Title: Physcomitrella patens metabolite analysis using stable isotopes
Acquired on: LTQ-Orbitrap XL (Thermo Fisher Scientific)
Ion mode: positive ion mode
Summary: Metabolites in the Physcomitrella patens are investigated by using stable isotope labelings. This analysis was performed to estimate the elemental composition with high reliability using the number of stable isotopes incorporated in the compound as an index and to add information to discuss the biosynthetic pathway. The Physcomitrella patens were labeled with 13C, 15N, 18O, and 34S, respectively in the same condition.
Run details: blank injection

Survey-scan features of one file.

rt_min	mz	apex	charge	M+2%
54.67	680.619	6.0e3	-	-
54.71	699.596	9.0e3	-	-
54.71	405.322	6.7e3	-	-
54.76	439.378	9.9e3	-	-
54.76	618.348	7.2e3	-	-
54.76	596.525	6.6e3	-	-
54.80	198.427	1.0e4	-	-
54.80	461.360	9.0e3	-	-
54.85	726.624	7.5e3	-	-
54.85	546.437	5.5e3	-	-
54.90	376.197	7.7e3	-	-
54.90	506.260	7.5e3	-	-
54.90	439.194	4.9e3	-	-
54.94	1001.287	1.4e4	-	-
54.94	656.546	1.0e4	-	-
54.94	198.429	9.1e3	-	-
54.94	630.458	7.4e3	-	-
54.94	674.521	6.6e3	-	-
54.94	662.411	6.4e3	-	-
54.94	1149.324	5.6e3	-	-
54.94	608.328	5.5e3	-	-
54.94	502.410	5.2e3	-	-
54.98	572.489	1.0e4	-	-
54.98	287.162	9.4e3	-	-
54.98	229.141	9.3e3	-	-
54.98	223.988	9.0e3	-	-
54.98	427.230	7.5e3	-	-
54.98	728.531	6.8e3	-	-
54.98	816.583	6.5e3	-	-
54.98	398.239	6.4e3	-	-
54.98	521.315	6.1e3	-	-
54.98	732.525	5.9e3	-	-
54.98	844.615	5.2e3	-	-
55.03	770.578	6.1e3	-	-
55.03	396.223	5.5e3	-	-
55.03	754.583	5.1e3	-	-
55.08	544.389	1.2e4	-	-
55.08	1148.325	8.5e3	-	-
55.08	1002.285	6.5e3	-	-
55.08	678.406	6.4e3	-	-
55.12	712.572	1.1e4	-	-
55.12	348.238	6.2e3	-	-
55.16	684.504	7.2e3	-	-
55.16	416.301	7.1e3	-	-
55.16	574.395	6.8e3	-	-
55.16	756.562	6.7e3	-	-
55.16	624.418	5.1e3	-	-
55.21	360.202	1.0e4	-	-
55.21	482.421	7.7e3	-	-
55.21	580.566	7.1e3	-	-
55.21	122.096	6.3e3	-	-
55.21	330.191	5.4e3	-	-
55.25	616.515	5.8e3	-	-
55.29	188.629	1.0e4	-	-
55.29	396.259	7.7e3	-	-
55.29	530.296	6.6e3	-	-
55.29	750.522	6.1e3	-	-
55.33	628.515	1.3e4	-	-
55.33	640.515	1.3e4	-	-
55.33	642.530	1.3e4	-	-
55.33	352.233	1.1e4	-	-
55.33	524.343	1.1e4	-	-
55.33	578.390	9.6e3	-	-
55.33	188.613	8.9e3	-	-
55.33	188.620	8.8e3	-	-
55.33	584.525	8.4e3	-	-
55.33	628.551	8.0e3	-	-
55.33	612.556	7.7e3	-	-
55.33	560.306	7.5e3	-	-
55.33	409.220	7.3e3	-	-
55.33	188.647	7.3e3	-	-
55.33	482.260	7.3e3	-	-
55.33	590.317	7.2e3	-	-
55.33	188.644	6.9e3	-	-
55.33	346.186	6.7e3	-	-
55.33	627.539	6.6e3	-	-
55.33	550.286	6.5e3	-	-
55.33	566.551	6.3e3	-	-
55.33	458.384	6.2e3	-	-
55.33	668.583	6.2e3	-	-
55.33	420.296	6.0e3	-	-
55.33	188.607	5.9e3	-	-
55.33	344.243	5.2e3	-	-
55.37	426.233	7.8e3	-	-
55.37	481.241	7.5e3	-	-
55.37	648.396	6.5e3	-	-
55.37	320.207	6.4e3	-	-
55.37	516.280	5.5e3	-	-
55.41	668.546	7.9e3	-	-
55.41	358.222	6.9e3	-	-
55.41	684.258	6.5e3	-	-
55.41	400.233	5.2e3	-	-
55.46	740.603	8.8e3	-	-
55.46	616.369	7.9e3	-	-
55.46	714.588	6.9e3	-	-
55.46	660.505	5.6e3	-	-
55.46	304.175	5.2e3	-	-
55.50	496.312	1.4e4	-	-
55.50	714.552	1.3e4	-	-
55.50	592.369	1.2e4	-	-
